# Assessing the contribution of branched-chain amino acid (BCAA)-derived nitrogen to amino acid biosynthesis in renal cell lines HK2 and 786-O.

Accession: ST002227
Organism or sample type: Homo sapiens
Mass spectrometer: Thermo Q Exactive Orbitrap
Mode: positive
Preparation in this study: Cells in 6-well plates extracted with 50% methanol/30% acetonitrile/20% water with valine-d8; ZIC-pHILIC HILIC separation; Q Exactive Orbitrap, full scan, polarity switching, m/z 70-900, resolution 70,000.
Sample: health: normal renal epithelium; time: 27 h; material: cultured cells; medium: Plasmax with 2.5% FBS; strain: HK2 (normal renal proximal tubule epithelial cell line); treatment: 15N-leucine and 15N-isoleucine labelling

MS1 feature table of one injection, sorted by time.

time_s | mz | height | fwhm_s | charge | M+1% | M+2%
351 | 150.037 | 9.9e4 | 8 | - | - | -
351 | 425.364 | 9.6e4 | 10 | - | - | -
351 | 228.058 | 9.4e4 | 11 | - | - | -
353 | 288.252 | 1.1e6 | 101 | - | - | -
353 | 264.158 | 1.7e5 | 86 | - | - | -
353 | 215.093 | 1.4e5 | 49 | - | - | -
353 | 357.220 | 1.2e5 | 14 | - | - | -
353 | 109.076 | 1.2e5 | 9 | - | - | -
353 | 139.050 | 1.1e5 | 15 | - | - | -
353 | 260.127 | 1.0e5 | 13 | - | - | -
353 | 438.303 | 9.3e4 | 9 | - | - | -
354 | 126.141 | 5.4e5 | 18 | - | - | -
354 | 126.150 | 3.1e5 | 11 | - | - | -
354 | 212.105 | 2.8e5 | 41 | - | - | -
354 | 212.086 | 2.6e5 | 13 | - | - | -
354 | 213.093 | 2.4e5 | 33 | - | - | -
354 | 262.143 | 1.9e5 | 85 | 1 | 16 | -
354 | 212.108 | 1.3e5 | 24 | - | - | -
354 | 292.034 | 1.3e5 | 28 | - | - | -
354 | 508.345 | 1.2e5 | 14 | - | - | -
354 | 101.107 | 1.1e5 | 8 | - | - | -
354 | 215.163 | 1.1e5 | 81 | - | - | -
354 | 244.117 | 1.0e5 | 13 | - | - | -
355 | 79.124 | 2.9e5 | 19 | - | - | -
355 | 313.174 | 2.7e5 | 92 | - | - | -
355 | 193.094 | 2.3e5 | 70 | - | - | -
355 | 126.123 | 2.3e5 | 10 | - | - | -
355 | 400.243 | 2.1e5 | 85 | - | - | -
355 | 342.201 | 1.8e5 | 23 | - | - | -
355 | 212.127 | 1.5e5 | 16 | - | - | -
355 | 198.112 | 1.3e5 | 60 | - | - | -
355 | 262.123 | 1.3e5 | 46 | - | - | -
355 | 239.148 | 1.3e5 | 28 | - | - | -
355 | 614.481 | 1.3e5 | 24 | - | - | -
355 | 237.195 | 1.2e5 | 15 | - | - | -
355 | 212.080 | 1.1e5 | 33 | - | - | -
355 | 462.145 | 1.1e5 | 13 | - | - | -
355 | 584.471 | 1.0e5 | 42 | - | - | -
355 | 111.080 | 9.0e4 | 10 | - | - | -
357 | 175.057 | 4.9e5 | 11 | - | - | -
357 | 280.164 | 2.2e5 | 83 | - | - | -
357 | 167.106 | 9.7e4 | 77 | - | - | -
358 | 212.084 | 2.9e5 | 33 | - | - | -
358 | 95.060 | 1.3e5 | 21 | - | - | -
358 | 160.096 | 1.2e5 | 10 | - | - | -
358 | 164.136 | 9.2e4 | 19 | - | - | -
359 | 172.132 | 1.1e5 | 9 | - | - | -
360 | 128.107 | 1.4e5 | 10 | - | - | -
360 | 104.107 | 1.4e5 | 8 | - | - | -
360 | 236.112 | 1.3e5 | 10 | - | - | -
360 | 220.177 | 1.1e5 | 13 | - | - | -
360 | 527.433 | 1.0e5 | 19 | - | - | -
360 | 191.127 | 9.0e4 | 27 | - | - | -
362 | 192.073 | 1.3e5 | 24 | - | - | -
362 | 179.106 | 9.8e4 | 5 | - | - | -
362 | 109.064 | 9.4e4 | 44 | - | - | -
363 | 188.175 | 1.5e5 | 10 | - | - | -
363 | 270.147 | 1.3e5 | 11 | - | - | -
363 | 212.064 | 1.0e5 | 20 | - | - | -
363 | 428.237 | 1.0e5 | 15 | - | - | -
364 | 116.062 | 6.8e5 | 4 | - | - | -
364 | 364.341 | 1.5e5 | 92 | - | - | -
364 | 366.049 | 1.3e5 | 10 | - | - | -
364 | 506.345 | 1.2e5 | 16 | - | - | -
365 | 277.947 | 1.9e5 | 14 | - | - | -
365 | 253.968 | 1.5e5 | 9 | - | - | -
367 | 116.105 | 1.1e6 | 11 | - | - | -
367 | 275.951 | 2.4e5 | 15 | - | - | -
367 | 90.091 | 1.9e5 | 75 | - | - | -
367 | 310.150 | 1.7e5 | 10 | - | - | -
368 | 496.419 | 2.5e5 | 29 | - | - | -
368 | 217.992 | 2.2e5 | 9 | - | - | -
369 | 442.070 | 8.4e5 | 28 | 1 | 9 | 89
369 | 117.062 | 2.7e5 | 11 | - | - | -
369 | 446.064 | 2.7e5 | 26 | - | - | -
369 | 328.153 | 2.4e5 | 7 | - | - | -
370 | 117.077 | 5.7e5 | 6 | - | - | -
372 | 116.052 | 5.5e5 | 29 | - | - | -
372 | 114.127 | 3.9e5 | 16 | - | - | -
373 | 100.112 | 1.1e6 | 24 | - | - | -
373 | 81.044 | 3.5e5 | 9 | - | - | -
373 | 117.054 | 2.4e5 | 12 | - | - | -
373 | 94.065 | 2.4e5 | 116 | - | - | -
373 | 556.440 | 9.9e4 | 6 | - | - | -
375 | 244.093 | 5.8e5 | 19 | - | - | -
375 | 368.165 | 3.0e5 | 16 | - | - | -
375 | 498.278 | 3.0e5 | 7 | - | - | -
377 | 328.161 | 8.7e5 | 23 | - | - | -
378 | 232.130 | 4.1e5 | 16 | - | - | -
378 | 297.078 | 3.2e5 | 23 | - | - | -
378 | 355.037 | 2.3e5 | 16 | - | - | -
379 | 116.080 | 1.1e6 | 17 | - | - | -
379 | 562.408 | 1.0e5 | 25 | - | - | -
380 | 253.115 | 1.0e6 | 19 | - | - | -
380 | 158.094 | 3.8e5 | 14 | - | - | -
380 | 98.060 | 3.6e5 | 21 | - | - | -
380 | 232.136 | 3.2e5 | 11 | - | - | -
380 | 88.112 | 1.5e5 | 26 | - | - | -
382 | 309.146 | 1.2e6 | 28 | - | - | -
382 | 329.153 | 4.0e5 | 5 | - | - | -
382 | 252.158 | 3.1e5 | 15 | - | - | -
382 | 154.026 | 2.9e5 | 15 | - | - | -
382 | 272.024 | 2.3e5 | 18 | - | - | -
383 | 333.055 | 4.0e5 | 9 | - | - | -
383 | 328.153 | 3.5e5 | 9 | - | - | -
383 | 506.346 | 1.8e5 | 9 | - | - | -
383 | 91.988 | 1.3e5 | 24 | - | - | -
384 | 217.992 | 2.3e5 | 13 | - | - | -
384 | 165.113 | 1.5e5 | 16 | - | - | -
385 | 117.063 | 3.4e5 | 11 | - | - | -
385 | 220.181 | 2.6e5 | 9 | - | - | -
385 | 282.118 | 2.6e5 | 16 | - | - | -
385 | 355.204 | 1.3e5 | 6 | - | - | -
385 | 204.122 | 1.0e5 | 25 | - | - | -
385 | 237.195 | 9.3e4 | 20 | - | - | -
387 | 275.951 | 3.7e5 | 9 | - | - | -
387 | 116.046 | 3.3e5 | 30 | - | - | -
387 | 277.947 | 2.5e5 | 9 | - | - | -
388 | 80.947 | 3.2e5 | 15 | - | - | -
388 | 117.055 | 1.2e5 | 11 | - | - | -
388 | 97.039 | 1.2e5 | 23 | - | - | -
389 | 140.010 | 2.7e5 | 25 | - | - | -
389 | 232.190 | 2.5e5 | 6 | - | - | -
389 | 193.094 | 2.3e5 | 6 | - | - | -
389 | 123.055 | 2.1e5 | 19 | - | - | -
390 | 98.984 | 6.3e5 | 10 | - | - | -
390 | 391.282 | 4.0e5 | 37 | - | - | -
390 | 136.061 | 1.8e5 | 25 | - | - | -
390 | 292.034 | 1.8e5 | 9 | - | - | -
392 | 111.116 | 1.1e6 | 36 | - | - | -
392 | 113.107 | 6.5e5 | 18 | - | - | -
392 | 116.106 | 5.0e5 | 13 | - | - | -
392 | 171.095 | 1.9e5 | 7 | - | - | -
393 | 117.077 | 4.2e5 | 11 | - | - | -
393 | 172.096 | 2.2e5 | 23 | - | - | -
393 | 142.122 | 1.9e5 | 13 | - | - | -
393 | 125.090 | 1.6e5 | 30 | - | - | -
393 | 556.440 | 1.4e5 | 26 | - | - | -
393 | 170.096 | 1.3e5 | 26 | - | - | -
394 | 191.110 | 2.5e5 | 19 | - | - | -
394 | 445.053 | 2.4e5 | 5 | - | - | -
394 | 128.143 | 2.1e5 | 24 | - | - | -
394 | 313.174 | 2.0e5 | 26 | - | - | -
394 | 502.013 | 1.8e5 | 23 | - | - | -
394 | 101.107 | 1.6e5 | 11 | - | - | -
394 | 180.159 | 1.5e5 | 40 | - | - | -
395 | 214.098 | 3.2e5 | 32 | - | - | -
395 | 194.117 | 2.7e5 | 35 | - | - | -
395 | 316.283 | 2.5e5 | 18 | - | - | -
395 | 239.148 | 2.1e5 | 32 | - | - | -
395 | 205.096 | 2.0e5 | 18 | - | - | -
395 | 130.086 | 1.8e5 | 15 | - | - | -
395 | 84.063 | 1.7e5 | 6 | - | - | -
395 | 116.093 | 1.7e5 | 6 | - | - | -
395 | 206.101 | 1.7e5 | 5 | - | - | -
395 | 538.161 | 1.6e5 | 25 | - | - | -
395 | 114.066 | 1.5e5 | 14 | - | - | -
395 | 306.253 | 1.4e5 | 9 | - | - | -
395 | 196.864 | 1.4e5 | 9 | - | - | -
395 | 364.341 | 1.4e5 | 19 | - | - | -
397 | 240.141 | 5.9e5 | 23 | - | - | -
397 | 98.984 | 5.7e5 | 21 | - | - | -
397 | 116.143 | 3.3e5 | 13 | - | - | -
397 | 276.195 | 3.0e5 | 23 | - | - | -
397 | 212.084 | 3.0e5 | 43 | - | - | -
397 | 122.096 | 2.3e5 | 151 | - | - | -
397 | 174.991 | 1.8e5 | 18 | - | - | -
397 | 212.127 | 1.8e5 | 19 | - | - | -
397 | 125.107 | 1.5e5 | 8 | - | - | -
397 | 251.174 | 1.5e5 | 11 | - | - | -
397 | 190.049 | 1.4e5 | 18 | - | - | -
397 | 264.158 | 1.3e5 | 11 | - | - | -
397 | 336.309 | 1.2e5 | 5 | - | - | -
397 | 383.216 | 1.1e5 | 14 | - | - | -
398 | 253.179 | 2.1e5 | 23 | - | - | -
398 | 256.164 | 2.0e5 | 14 | - | - | -
398 | 204.086 | 1.8e5 | 26 | - | - | -
398 | 125.070 | 1.5e5 | 26 | - | - | -
398 | 202.179 | 1.5e5 | 33 | - | - | -
398 | 261.089 | 1.3e5 | 8 | - | - | -
398 | 242.157 | 1.3e5 | 9 | - | - | -
398 | 400.242 | 1.3e5 | 14 | - | - | -
398 | 203.052 | 1.1e5 | 11 | - | - | -
398 | 344.032 | 1.0e5 | 5 | - | - | -
398 | 189.123 | 1.0e5 | 6 | - | - | -
398 | 284.098 | 1.0e5 | 14 | - | - | -
398 | 180.101 | 9.8e4 | 16 | - | - | -
398 | 127.086 | 9.3e4 | 15 | - | - | -
399 | 212.105 | 2.9e5 | 24 | - | - | -
399 | 350.325 | 1.7e5 | 23 | - | - | -
399 | 188.070 | 1.6e5 | 10 | - | - | -
399 | 280.164 | 1.6e5 | 13 | - | - | -
399 | 185.128 | 1.5e5 | 19 | - | - | -
399 | 314.778 | 1.4e5 | 8 | - | - | -
399 | 158.081 | 1.3e5 | 18 | - | - | -
399 | 212.063 | 1.3e5 | 21 | - | - | -
399 | 256.819 | 1.2e5 | 9 | - | - | -
399 | 168.068 | 1.1e5 | 5 | - | - | -
399 | 262.143 | 1.1e5 | 20 | - | - | -
399 | 146.081 | 1.0e5 | 16 | - | - | -
400 | 300.200 | 1.1e5 | 5 | - | - | -
400 | 132.101 | 1.1e5 | 14 | - | - | -
400 | 158.980 | 1.1e5 | 14 | - | - | -
400 | 614.481 | 1.1e5 | 9 | - | - | -
400 | 212.079 | 9.9e4 | 13 | - | - | -
402 | 106.086 | 1.0e5 | 20 | - | - | -
402 | 228.122 | 9.3e4 | 19 | - | - | -
402 | 439.381 | 9.0e4 | 15 | - | - | -
403 | 198.010 | 3.7e5 | 60 | - | - | -
403 | 212.103 | 1.7e5 | 23 | - | - | -
403 | 180.086 | 1.2e5 | 25 | - | - | -
403 | 212.081 | 1.1e5 | 10 | - | - | -
403 | 215.022 | 9.2e4 | 14 | - | - | -
403 | 483.407 | 9.1e4 | 15 | - | - | -
403 | 247.165 | 9.1e4 | 29 | - | - | -
404 | 114.127 | 2.5e5 | 19 | - | - | -
404 | 215.093 | 1.5e5 | 31 | - | - | -
407 | 341.007 | 1.3e5 | 15 | - | - | -
407 | 308.090 | 1.0e5 | 23 | - | - | -
408 | 102.127 | 3.7e5 | 27 | - | - | -
408 | 302.070 | 2.0e5 | 23 | - | - | -
408 | 200.007 | 1.4e5 | 8 | - | - | -
408 | 398.004 | 1.0e5 | 23 | - | - | -
408 | 611.182 | 9.5e4 | 14 | - | - | -
409 | 162.097 | 1.6e5 | 6 | - | - | -
409 | 506.007 | 1.5e5 | 22 | - | - | -
409 | 388.225 | 1.0e5 | 28 | - | - | -
410 | 174.033 | 1.0e5 | 15 | - | - | -
410 | 228.268 | 9.8e4 | 24 | - | - | -
410 | 89.071 | 9.3e4 | 32 | - | - | -
410 | 712.030 | 9.0e4 | 19 | - | - | -
412 | 343.004 | 2.5e5 | 40 | - | - | -
412 | 312.546 | 1.0e5 | 6 | - | - | -
413 | 102.091 | 6.5e5 | 19 | - | - | -
413 | 659.062 | 1.1e5 | 6 | - | - | -
413 | 346.998 | 1.1e5 | 15 | - | - | -
414 | 198.184 | 1.4e5 | 14 | - | - | -
414 | 101.115 | 1.4e5 | 22 | - | - | -
414 | 215.163 | 9.9e4 | 8 | - | - | -
415 | 193.133 | 1.5e5 | 29 | - | - | -
415 | 101.059 | 1.2e5 | 20 | - | - | -
415 | 364.340 | 1.2e5 | 8 | - | - | -
417 | 397.043 | 2.6e5 | 27 | - | - | -
417 | 364.550 | 1.4e5 | 19 | - | - | -
417 | 551.558 | 1.2e5 | 4 | - | - | -
418 | 724.010 | 2.1e5 | 17 | - | - | -
418 | 341.043 | 1.8e5 | 10 | - | - | -
418 | 345.001 | 1.8e5 | 39 | - | - | -
418 | 708.070 | 1.7e5 | 17 | - | - | -
418 | 558.048 | 1.6e5 | 20 | - | - | -
418 | 117.090 | 1.1e5 | 5 | - | - | -
418 | 613.050 | 1.1e5 | 11 | - | - | -
419 | 122.081 | 3.7e5 | 22 | - | - | -
419 | 496.419 | 1.6e5 | 28 | - | - | -
421 | 102.091 | 1.0e6 | 8 | - | - | -
421 | 389.055 | 6.8e5 | 37 | - | - | -
421 | 418.552 | 2.4e5 | 17 | - | - | -
421 | 162.067 | 1.4e5 | 6 | - | - | -
421 | 290.001 | 1.3e5 | 10 | - | - | -
422 | 550.061 | 6.0e5 | 33 | - | - | -
422 | 443.055 | 1.7e5 | 6 | - | - | -
422 | 230.045 | 1.5e5 | 23 | - | - | -
422 | 162.152 | 1.5e5 | 6 | - | - | -
422 | 722.047 | 1.2e5 | 19 | - | - | -
423 | 603.064 | 7.2e5 | 33 | - | - | -
423 | 549.063 | 2.4e5 | 13 | - | - | -
423 | 666.052 | 1.9e5 | 13 | - | - | -
423 | 78.784 | 1.6e5 | 35 | - | - | -
424 | 179.040 | 9.9e5 | 37 | - | - | -
424 | 658.063 | 9.7e5 | 37 | - | - | -
424 | 662.057 | 8.6e5 | 28 | - | - | -
424 | 716.022 | 6.6e5 | 50 | - | - | -
424 | 656.066 | 6.4e5 | 28 | - | - | -
424 | 505.046 | 5.5e5 | 34 | - | - | -
424 | 500.052 | 2.7e5 | 16 | - | - | -
424 | 339.047 | 2.5e5 | 11 | - | - | -
424 | 79.673 | 1.8e5 | 35 | - | - | -
424 | 502.050 | 1.8e5 | 19 | - | - | -
424 | 449.046 | 1.5e5 | 11 | - | - | -
426 | 287.043 | 8.8e5 | 39 | - | - | -
426 | 718.019 | 7.9e5 | 50 | - | - | -
426 | 395.046 | 6.4e5 | 34 | - | - | -
426 | 606.059 | 3.9e5 | 24 | - | - | -
426 | 722.013 | 3.7e5 | 53 | - | - | -
426 | 723.049 | 3.5e5 | 39 | - | - | -
426 | 289.040 | 2.9e5 | 35 | - | - | -
426 | 419.550 | 2.7e5 | 14 | - | - | -
426 | 471.554 | 1.9e5 | 14 | - | - | -
426 | 504.010 | 1.8e5 | 38 | - | - | -
426 | 654.070 | 1.7e5 | 14 | - | - | -
426 | 553.555 | 8.9e4 | 19 | - | - | -
427 | 495.061 | 1.1e6 | 37 | - | - | -
427 | 177.043 | 1.1e6 | 35 | - | - | -
427 | 283.048 | 8.7e5 | 42 | - | - | -
427 | 79.007 | 3.4e5 | 37 | - | - | -
427 | 452.043 | 3.1e5 | 10 | - | - | -
427 | 601.066 | 2.4e5 | 6 | - | - | -
427 | 232.042 | 1.5e5 | 33 | - | - | -
428 | 664.055 | 4.2e5 | 33 | - | - | -
428 | 79.229 | 4.1e5 | 37 | - | - | -
428 | 447.049 | 3.7e5 | 18 | - | - | -
428 | 714.025 | 3.4e5 | 47 | - | - | -
428 | 162.084 | 3.3e5 | 16 | - | - | -
428 | 344.040 | 3.2e5 | 35 | - | - | -
428 | 79.227 | 3.1e5 | 37 | - | - | -
428 | 604.061 | 2.9e5 | 9 | - | - | -
428 | 79.005 | 2.9e5 | 35 | - | - | -
428 | 417.553 | 2.5e5 | 9 | - | - | -
428 | 79.449 | 2.4e5 | 38 | - | - | -
428 | 392.049 | 2.2e5 | 24 | - | - | -
428 | 712.563 | 2.0e5 | 14 | - | - | -
429 | 660.060 | 1.1e6 | 33 | - | - | -
429 | 450.046 | 9.0e5 | 43 | - | - | -
429 | 98.984 | 4.8e5 | 5 | - | - | -
429 | 181.037 | 3.1e5 | 39 | - | - | -
429 | 79.451 | 3.1e5 | 37 | - | - | -
429 | 365.548 | 2.2e5 | 5 | - | - | -
429 | 420.549 | 2.1e5 | 8 | - | - | -
429 | 78.785 | 1.9e5 | 38 | - | - | -
429 | 79.671 | 1.4e5 | 35 | - | - | -
429 | 394.046 | 1.0e5 | 16 | - | - | -
431 | 551.059 | 9.6e5 | 20 | - | - | -
431 | 720.016 | 6.3e5 | 52 | - | - | -
431 | 611.052 | 3.7e5 | 25 | - | - | -
431 | 507.042 | 2.0e5 | 10 | - | - | -
431 | 548.063 | 1.0e5 | 19 | - | - | -
431 | 421.547 | 1.0e5 | 20 | - | - | -
432 | 445.053 | 3.7e5 | 24 | - | - | -
432 | 472.554 | 2.3e5 | 7 | - | - | -
433 | 313.982 | 9.8e4 | 10 | - | - | -
436 | 162.099 | 9.1e5 | 19 | - | - | -
436 | 116.073 | 3.3e5 | 7 | - | - | -
436 | 214.098 | 2.8e5 | 10 | - | - | -
436 | 156.983 | 2.7e5 | 50 | - | - | -
436 | 91.054 | 2.6e5 | 10 | - | - | -
437 | 119.049 | 1.1e6 | 10 | - | - | -
437 | 223.107 | 2.8e5 | 9 | - | - | -
438 | 147.044 | 1.1e6 | 9 | - | - | -
438 | 103.039 | 5.5e5 | 30 | - | - | -
438 | 261.089 | 5.4e5 | 9 | - | - | -
438 | 226.044 | 4.4e5 | 8 | - | - | -
438 | 95.049 | 2.6e5 | 4 | - | - | -
438 | 121.064 | 2.5e5 | 4 | - | - | -
438 | 85.027 | 8.9e4 | 30 | - | - | -
439 | 118.086 | 9.8e5 | 6 | - | - | -
439 | 195.122 | 3.2e5 | 18 | - | - | -
439 | 203.052 | 2.8e5 | 8 | - | - | -
439 | 80.947 | 2.7e5 | 11 | - | - | -
439 | 157.097 | 2.5e5 | 9 | - | - | -
439 | 144.065 | 1.3e5 | 34 | - | - | -
441 | 313.174 | 3.3e5 | 122 | - | - | -
441 | 327.157 | 2.4e5 | 23 | - | - | -
441 | 139.016 | 1.2e5 | 6 | - | - | -
441 | 284.003 | 1.1e5 | 13 | - | - | -
441 | 308.090 | 1.1e5 | 9 | - | - | -
442 | 174.033 | 3.3e5 | 11 | - | - | -
442 | 332.004 | 3.2e5 | 125 | - | - | -
442 | 84.063 | 1.2e5 | 15 | - | - | -
443 | 162.057 | 1.2e6 | 11 | - | - | -
443 | 332.998 | 3.1e5 | 117 | - | - | -
443 | 388.225 | 1.8e5 | 122 | - | - | -
443 | 116.057 | 1.2e5 | 16 | - | - | -
443 | 223.095 | 1.0e5 | 9 | - | - | -
444 | 100.112 | 1.2e6 | 20 | - | - | -
444 | 162.055 | 1.1e6 | 11 | - | - | -
444 | 162.138 | 6.7e5 | 21 | - | - | -
444 | 160.133 | 2.5e5 | 23 | - | - | -
444 | 101.107 | 1.8e5 | 9 | - | - | -
446 | 151.096 | 3.1e5 | 122 | - | - | -
446 | 537.164 | 2.6e5 | 118 | - | - | -
446 | 142.122 | 2.3e5 | 15 | - | - | -
446 | 442.069 | 2.0e5 | 8 | - | - | -
447 | 105.074 | 2.4e5 | 8 | - | - | -
448 | 262.143 | 2.8e5 | 46 | - | - | -
448 | 380.335 | 2.5e5 | 76 | - | - | -
448 | 336.309 | 2.0e5 | 11 | - | - | -
448 | 180.158 | 1.9e5 | 4 | - | - | -
450 | 394.351 | 3.2e5 | 126 | - | - | -
450 | 316.283 | 2.9e5 | 117 | - | - | -
450 | 128.106 | 1.5e5 | 113 | - | - | -
450 | 82.945 | 1.2e5 | 5 | - | - | -
451 | 98.984 | 6.9e5 | 29 | - | - | -
451 | 172.096 | 3.8e5 | 80 | - | - | -
451 | 123.055 | 3.3e5 | 118 | - | - | -
451 | 346.030 | 2.6e5 | 114 | - | - | -
451 | 130.086 | 2.4e5 | 113 | - | - | -
451 | 250.987 | 2.2e5 | 47 | - | - | -
451 | 220.181 | 2.1e5 | 115 | - | - | -
451 | 132.065 | 2.0e5 | 17 | - | - | -
451 | 302.146 | 1.8e5 | 53 | - | - | -
451 | 190.049 | 1.6e5 | 109 | - | - | -
451 | 354.201 | 1.5e5 | 16 | - | - | -
451 | 364.341 | 1.4e5 | 90 | - | - | -
451 | 116.066 | 1.3e5 | 22 | - | - | -
451 | 611.182 | 1.2e5 | 33 | - | - | -
451 | 439.380 | 1.2e5 | 9 | - | - | -
452 | 102.127 | 3.7e5 | 124 | - | - | -
452 | 298.095 | 2.6e5 | 116 | - | - | -
452 | 166.097 | 2.2e5 | 113 | - | - | -
452 | 198.112 | 1.6e5 | 33 | - | - | -
